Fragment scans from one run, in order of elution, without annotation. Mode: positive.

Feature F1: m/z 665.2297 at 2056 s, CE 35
pk 246.107 1376; pk 268.993 1125; pk 335.153 1723; pk 349.156 1876; pk 441.719 2298;
pk 454.427 1390; pk 467.250 1841; pk 480.867 1306; pk 485.299 2578; pk 491.301 1290;
pk 495.772 1476; pk 535.508 1626; pk 574.790 1484; pk 647.206 9999

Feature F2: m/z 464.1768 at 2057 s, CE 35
pk 144.839 812; pk 162.822 1854; pk 167.050 358; pk 235.044 330; pk 266.831 319;
pk 320.177 533; pk 320.908 9584; pk 338.915 9999; pk 383.259 2229; pk 395.904 567;
pk 418.404 334; pk 429.370 419

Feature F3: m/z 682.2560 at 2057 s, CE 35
pk 368.663 3037; pk 408.362 4711; pk 484.994 5356; pk 487.755 4091; pk 491.253 3108;
pk 520.485 4079; pk 521.593 2541; pk 551.423 5634; pk 601.330 4431; pk 638.360 2700;
pk 649.823 2541; pk 664.765 8568; pk 665.718 9999; pk 673.894 2568

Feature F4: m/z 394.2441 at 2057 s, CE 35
pk 123.064 1474; pk 133.061 6020; pk 151.098 3379; pk 168.856 1575; pk 218.022 1225;
pk 260.187 1174; pk 261.297 1645; pk 313.136 9999; pk 319.996 858; pk 331.098 3491;
pk 334.292 1007; pk 358.197 760; pk 376.174 6342; pk 377.253 1360

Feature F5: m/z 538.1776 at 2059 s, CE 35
pk 207.020 3169; pk 231.071 3891; pk 237.001 3755; pk 249.038 4758; pk 285.026 5185;
pk 345.166 8842; pk 353.074 9999; pk 358.876 2939; pk 362.900 2328; pk 389.141 2697;
pk 406.055 2873; pk 485.061 4738; pk 519.285 2414; pk 520.337 2492

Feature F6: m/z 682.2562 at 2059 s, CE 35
pk 324.301 3425; pk 388.467 3420; pk 424.025 2888; pk 459.909 2685; pk 485.329 5859;
pk 503.436 6542; pk 534.202 3042; pk 551.480 4023; pk 553.468 2651; pk 577.074 2817;
pk 590.050 3969; pk 616.553 3593; pk 664.646 4985; pk 665.300 9999

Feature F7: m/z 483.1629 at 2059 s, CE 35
pk 151.007 576; pk 153.036 838; pk 171.098 2340; pk 333.207 314; pk 335.283 514;
pk 447.151 809; pk 465.192 9999

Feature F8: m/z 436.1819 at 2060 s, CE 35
pk 191.020 2329; pk 211.174 792; pk 238.761 9999; pk 273.149 956; pk 362.303 657;
pk 390.295 1583; pk 391.166 7743; pk 399.097 593; pk 399.838 1011; pk 400.800 9106;
pk 412.244 445; pk 417.335 5092; pk 418.483 4082; pk 427.220 819

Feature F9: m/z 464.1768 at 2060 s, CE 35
pk 144.845 763; pk 162.927 2278; pk 271.075 879; pk 301.307 517; pk 307.689 626;
pk 309.339 1268; pk 320.763 9999; pk 338.832 7177; pk 383.145 1993; pk 430.748 554;
pk 446.175 2673; pk 446.803 581; pk 454.190 867; pk 455.401 744

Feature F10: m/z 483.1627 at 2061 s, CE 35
pk 151.000 605; pk 152.974 784; pk 170.943 1827; pk 295.192 349; pk 333.195 326;
pk 335.203 508; pk 447.217 690; pk 465.237 9999

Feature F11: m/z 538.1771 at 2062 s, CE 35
pk 207.083 2280; pk 230.835 1672; pk 237.061 1926; pk 242.993 1916; pk 249.124 3532;
pk 285.010 3750; pk 302.959 2346; pk 345.100 9999; pk 353.074 5659; pk 358.766 1897;
pk 388.850 2593; pk 406.078 4055; pk 431.450 1504; pk 484.865 2419

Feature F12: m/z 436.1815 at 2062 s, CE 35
pk 190.971 1363; pk 221.100 580; pk 238.884 6650; pk 294.198 585; pk 306.029 863;
pk 362.828 1196; pk 390.426 1682; pk 391.146 9999; pk 399.198 3503; pk 400.116 1704;
pk 400.835 9286; pk 417.245 7348; pk 418.325 4953; pk 419.010 1446

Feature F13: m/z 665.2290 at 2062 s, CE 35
pk 221.131 987; pk 275.875 1068; pk 367.418 912; pk 441.919 832; pk 486.201 1242;
pk 527.331 998; pk 528.367 1306; pk 532.619 1639; pk 541.044 1240; pk 549.487 1070;
pk 592.539 989; pk 629.355 1229; pk 647.250 1737; pk 648.223 9999

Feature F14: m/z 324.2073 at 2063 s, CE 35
pk 212.119 312; pk 268.224 9999; pk 279.132 581; pk 280.203 326

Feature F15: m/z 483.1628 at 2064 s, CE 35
pk 150.960 564; pk 153.021 1061; pk 171.084 1836; pk 335.213 704; pk 447.339 609;
pk 464.731 767; pk 465.371 9999

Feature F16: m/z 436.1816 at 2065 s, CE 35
pk 149.059 983; pk 191.025 2196; pk 203.108 1099; pk 211.193 1329; pk 237.941 1113;
pk 238.899 9848; pk 371.143 1103; pk 391.139 9584; pk 399.368 3520; pk 400.132 3552;
pk 400.850 8651; pk 417.358 9999; pk 418.364 6005; pk 419.189 2154

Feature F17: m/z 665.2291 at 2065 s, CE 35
pk 248.161 1990; pk 382.262 2103; pk 383.132 1920; pk 390.979 3462; pk 439.254 3029;
pk 468.422 2262; pk 512.297 2842; pk 527.114 2712; pk 596.694 2264; pk 599.536 3310;
pk 604.880 3684; pk 621.380 2534; pk 647.604 9999; pk 648.464 3513

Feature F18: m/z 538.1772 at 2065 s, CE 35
pk 231.185 2790; pk 237.136 2374; pk 243.187 2612; pk 249.225 3759; pk 285.116 3266;
pk 327.103 2268; pk 345.149 9999; pk 352.996 3164; pk 358.927 2275; pk 363.181 2096;
pk 406.285 1846; pk 407.320 4201; pk 413.122 3618; pk 520.449 7372

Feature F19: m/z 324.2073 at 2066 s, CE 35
pk 268.111 9999; pk 279.039 601; pk 280.166 372

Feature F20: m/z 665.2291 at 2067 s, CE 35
pk 355.278 3415; pk 412.029 1889; pk 462.314 2401; pk 503.175 6747; pk 504.367 1889;
pk 535.296 2519; pk 582.597 2251; pk 586.154 1886; pk 598.824 9540; pk 614.123 1883;
pk 621.605 2121; pk 638.393 2120; pk 647.530 9462; pk 648.601 9999

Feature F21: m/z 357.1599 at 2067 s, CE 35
pk 251.076 2402; pk 269.069 9999; pk 339.212 675

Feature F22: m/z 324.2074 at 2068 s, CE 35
pk 212.169 337; pk 268.174 9999; pk 279.086 673; pk 280.185 449

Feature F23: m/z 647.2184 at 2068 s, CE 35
pk 322.970 3239; pk 337.078 1863; pk 377.325 5112; pk 389.063 2411; pk 471.677 3198;
pk 484.432 2090; pk 485.322 5864; pk 544.482 3230; pk 545.376 9999; pk 546.437 3044;
pk 613.287 3413; pk 627.130 4108; pk 629.280 5541; pk 631.251 1910

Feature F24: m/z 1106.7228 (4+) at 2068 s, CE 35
pk 880.594 2347; pk 892.552 2237; pk 899.436 1871; pk 1015.276 1911; pk 1136.487 2123;
pk 1175.268 9999; pk 1194.219 2370; pk 1195.066 2370; pk 1235.405 2265; pk 1320.045 9174;
pk 1320.849 3010; pk 1422.079 1542; pk 1539.652 1575; pk 1540.431 2744

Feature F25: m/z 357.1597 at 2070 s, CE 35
pk 251.122 2448; pk 269.047 9999; pk 339.190 584

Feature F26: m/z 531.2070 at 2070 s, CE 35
pk 162.946 795; pk 237.075 5414; pk 369.148 1634; pk 383.411 1142; pk 393.298 751;
pk 399.070 1771; pk 441.393 1131; pk 451.438 1218; pk 469.346 9999; pk 485.115 851;
pk 486.390 1371; pk 512.687 980; pk 513.313 3149; pk 519.407 1277

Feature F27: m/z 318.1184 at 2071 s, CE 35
pk 138.993 9999; pk 180.012 799; pk 281.302 305; pk 300.698 9530

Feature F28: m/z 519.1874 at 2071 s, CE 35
pk 277.148 476; pk 295.278 1372; pk 313.189 1817; pk 321.149 1006; pk 339.070 382;
pk 357.246 867; pk 389.233 948; pk 445.306 4907; pk 457.229 1237; pk 475.263 9999;
pk 501.130 1166

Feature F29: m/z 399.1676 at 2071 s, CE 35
pk 163.007 502; pk 233.056 417; pk 237.153 705; pk 251.177 9999; pk 355.233 420;
pk 381.212 814

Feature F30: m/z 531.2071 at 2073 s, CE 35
pk 163.043 1250; pk 171.098 948; pk 237.161 6703; pk 355.314 1625; pk 368.781 1728;
pk 383.356 1448; pk 399.273 2101; pk 400.992 1667; pk 405.713 1090; pk 451.142 1105;
pk 469.294 9999; pk 485.930 752; pk 495.116 1637; pk 513.289 9579

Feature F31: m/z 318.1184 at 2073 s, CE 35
pk 138.895 9999; pk 180.022 922; pk 299.297 1099; pk 300.025 855; pk 300.718 9164

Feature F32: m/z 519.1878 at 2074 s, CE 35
pk 277.238 453; pk 295.219 1827; pk 313.265 2088; pk 321.097 745; pk 339.155 589;
pk 357.240 959; pk 389.237 756; pk 445.323 4372; pk 457.262 1479; pk 475.269 9999;
pk 501.184 701

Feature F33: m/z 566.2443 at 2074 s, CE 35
pk 237.121 2341; pk 373.368 1588; pk 389.103 2247; pk 417.906 1659; pk 421.373 1351;
pk 444.126 1456; pk 449.292 5283; pk 462.560 1528; pk 529.157 1927; pk 530.161 2069;
pk 531.112 9999; pk 547.173 2529; pk 548.253 3115; pk 557.384 1138

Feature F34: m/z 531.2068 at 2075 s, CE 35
pk 201.066 2115; pk 214.948 969; pk 236.955 5869; pk 351.391 1021; pk 355.302 1134;
pk 369.163 1454; pk 383.139 1178; pk 399.166 2147; pk 451.465 1051; pk 467.723 1710;
pk 469.310 9999; pk 483.261 1343; pk 495.251 2409; pk 513.309 9960

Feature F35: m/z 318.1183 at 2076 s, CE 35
pk 138.898 9999; pk 180.006 536; pk 299.167 1158

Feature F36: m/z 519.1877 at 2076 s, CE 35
pk 277.219 440; pk 295.162 1438; pk 313.262 1566; pk 321.188 1014; pk 339.081 356;
pk 357.285 755; pk 389.091 873; pk 445.288 4802; pk 457.350 1471; pk 475.232 9999;
pk 500.722 383; pk 501.360 595

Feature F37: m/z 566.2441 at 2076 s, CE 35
pk 237.007 3310; pk 273.177 1555; pk 335.183 2807; pk 389.380 1677; pk 393.391 1483;
pk 449.302 1960; pk 499.381 1780; pk 520.251 1324; pk 521.054 1918; pk 531.092 9999;
pk 547.259 4963; pk 548.420 1373; pk 549.563 2688; pk 555.986 3396

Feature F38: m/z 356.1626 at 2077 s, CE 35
pk 218.197 356; pk 250.092 2646; pk 251.153 1968; pk 268.077 9999; pk 269.111 8871;
pk 338.259 2268

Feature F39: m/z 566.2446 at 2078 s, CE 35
pk 236.906 879; pk 242.984 1417; pk 389.089 1008; pk 399.103 1877; pk 417.222 1431;
pk 435.245 1855; pk 449.285 2262; pk 470.344 1256; pk 530.823 9999; pk 537.615 1131;
pk 544.848 1247; pk 547.499 2883; pk 548.316 1523; pk 557.160 1479

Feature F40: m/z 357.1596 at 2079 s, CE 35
pk 251.169 732; pk 252.223 2333; pk 269.090 4343; pk 270.175 9999; pk 340.311 788

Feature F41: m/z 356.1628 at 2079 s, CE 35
pk 218.141 329; pk 250.150 2330; pk 251.213 2507; pk 268.054 9999; pk 269.087 9125;
pk 320.090 466; pk 338.217 2346

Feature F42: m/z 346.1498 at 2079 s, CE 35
pk 138.982 9999; pk 174.074 1494; pk 208.088 3520; pk 243.046 989; pk 256.178 590;
pk 299.225 2074; pk 300.339 1100; pk 301.008 1102; pk 316.128 588; pk 326.295 1357;
pk 327.252 5707; pk 328.225 9447; pk 336.223 1340; pk 337.043 1027

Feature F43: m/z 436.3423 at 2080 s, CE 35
pk 264.995 1500; pk 272.749 452; pk 301.037 577; pk 391.003 9999; pk 399.969 354;
pk 418.365 1268; pk 427.215 486

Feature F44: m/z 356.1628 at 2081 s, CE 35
pk 218.056 334; pk 250.139 2593; pk 251.151 2124; pk 268.037 9999; pk 269.150 8637;
pk 337.654 661; pk 338.277 1893

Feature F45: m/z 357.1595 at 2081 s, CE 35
pk 251.209 991; pk 252.242 2353; pk 269.081 4799; pk 270.082 9999; pk 339.340 338;
pk 340.309 911

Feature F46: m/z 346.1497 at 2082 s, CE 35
pk 120.882 1158; pk 138.998 9999; pk 184.085 790; pk 208.125 1361; pk 256.150 1120;
pk 283.044 807; pk 285.137 1587; pk 295.092 875; pk 299.105 895; pk 310.375 788;
pk 323.155 842; pk 327.251 7568; pk 328.185 7929; pk 336.727 1761

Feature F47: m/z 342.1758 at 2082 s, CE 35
pk 116.874 600; pk 162.998 5043; pk 179.049 580; pk 180.049 1012; pk 295.765 331;
pk 297.182 6948; pk 300.864 543; pk 323.221 1450; pk 324.182 8466; pk 324.878 9999;
pk 333.047 808

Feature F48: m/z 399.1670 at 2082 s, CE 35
pk 131.008 394; pk 163.110 563; pk 237.141 1014; pk 251.095 9999; pk 381.165 579

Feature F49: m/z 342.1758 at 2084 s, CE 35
pk 117.082 725; pk 162.953 9999; pk 178.987 1340; pk 180.052 560; pk 239.208 331;
pk 271.288 361; pk 292.197 465; pk 297.158 6557; pk 300.914 819; pk 310.350 336;
pk 323.377 3789; pk 332.931 507

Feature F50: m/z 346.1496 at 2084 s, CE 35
pk 139.061 9999; pk 173.133 1891; pk 208.058 2342; pk 274.070 1330; pk 280.690 1733;
pk 299.061 1239; pk 300.210 2427; pk 300.989 2103; pk 310.061 3481; pk 325.113 1023;
pk 326.044 3203; pk 327.018 4655; pk 328.053 9901; pk 337.329 1225

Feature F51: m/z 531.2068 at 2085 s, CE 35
pk 193.024 8163; pk 237.195 9999; pk 238.065 5825; pk 242.134 4877; pk 352.381 6313;
pk 355.104 7968; pk 399.098 4887; pk 400.266 3916; pk 402.318 2737; pk 403.125 5956;
pk 444.349 4304; pk 445.011 8393; pk 505.464 2265; pk 523.428 3266

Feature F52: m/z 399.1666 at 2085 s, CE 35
pk 130.965 346; pk 163.052 665; pk 237.088 1107; pk 251.220 9999; pk 269.148 338;
pk 381.259 537

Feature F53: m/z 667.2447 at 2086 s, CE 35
pk 343.218 1859; pk 431.153 2015; pk 504.761 2719; pk 517.159 4936; pk 523.147 1797;
pk 535.355 2949; pk 566.432 3488; pk 567.143 9999; pk 572.605 1935; pk 613.097 1688;
pk 628.429 2365; pk 634.867 3337; pk 638.256 2910; pk 649.409 2771

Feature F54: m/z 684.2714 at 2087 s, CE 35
pk 271.140 333; pk 342.849 8959; pk 460.654 346; pk 486.512 843; pk 504.142 1576;
pk 504.754 2688; pk 534.142 734; pk 552.239 373; pk 565.134 496; pk 566.478 759;
pk 578.044 436; pk 598.325 466; pk 658.351 795; pk 666.740 9999

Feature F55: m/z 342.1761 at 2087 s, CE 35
pk 117.005 524; pk 162.826 6259; pk 179.982 710; pk 272.219 504; pk 292.246 366;
pk 297.044 1998; pk 324.152 5048; pk 324.862 9999

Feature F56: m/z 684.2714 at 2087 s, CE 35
pk 342.806 8876; pk 343.860 2298; pk 354.914 732; pk 485.298 1304; pk 504.749 2041;
pk 505.701 950; pk 523.187 797; pk 535.409 1247; pk 623.665 3986; pk 628.983 1743;
pk 666.312 7348; pk 667.067 9999; pk 667.939 7870; pk 670.265 1337

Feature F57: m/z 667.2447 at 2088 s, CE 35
pk 386.344 371; pk 438.119 453; pk 508.448 374; pk 517.228 5141; pk 524.487 383;
pk 563.050 784; pk 565.302 536; pk 567.431 9999; pk 568.398 1313; pk 593.251 547;
pk 617.455 788; pk 634.619 3632; pk 635.367 2450; pk 658.772 591

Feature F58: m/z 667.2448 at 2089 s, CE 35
pk 381.276 4536; pk 392.820 1902; pk 402.164 3440; pk 491.356 4257; pk 492.400 7411;
pk 505.131 3842; pk 528.976 3549; pk 567.303 9169; pk 576.286 2165; pk 613.388 3027;
pk 622.622 3332; pk 634.528 9999; pk 644.918 1954; pk 649.331 8412

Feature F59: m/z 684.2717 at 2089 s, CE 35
pk 325.170 666; pk 342.375 3139; pk 342.997 8212; pk 384.419 480; pk 486.794 1622;
pk 504.571 5966; pk 505.335 1099; pk 521.236 731; pk 552.703 376; pk 577.251 321;
pk 666.185 2157; pk 666.872 9999

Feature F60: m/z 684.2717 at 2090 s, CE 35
pk 284.292 1009; pk 342.870 8002; pk 344.015 875; pk 445.687 338; pk 485.439 420;
pk 486.929 1010; pk 504.779 2040; pk 506.137 316; pk 532.146 342; pk 593.172 300;
pk 666.688 9999; pk 667.855 2517

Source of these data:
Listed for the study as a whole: Petroselinum crispum, blank sample
MS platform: LTQ-FT (Thermo Fisher Scientific)
Sample: treatment: cultivation shelf grown, 15N labeled; tissue: root; cultivar: Paramount; organism: Petroselinum crispum
Data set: LC-MS analysis of parsley
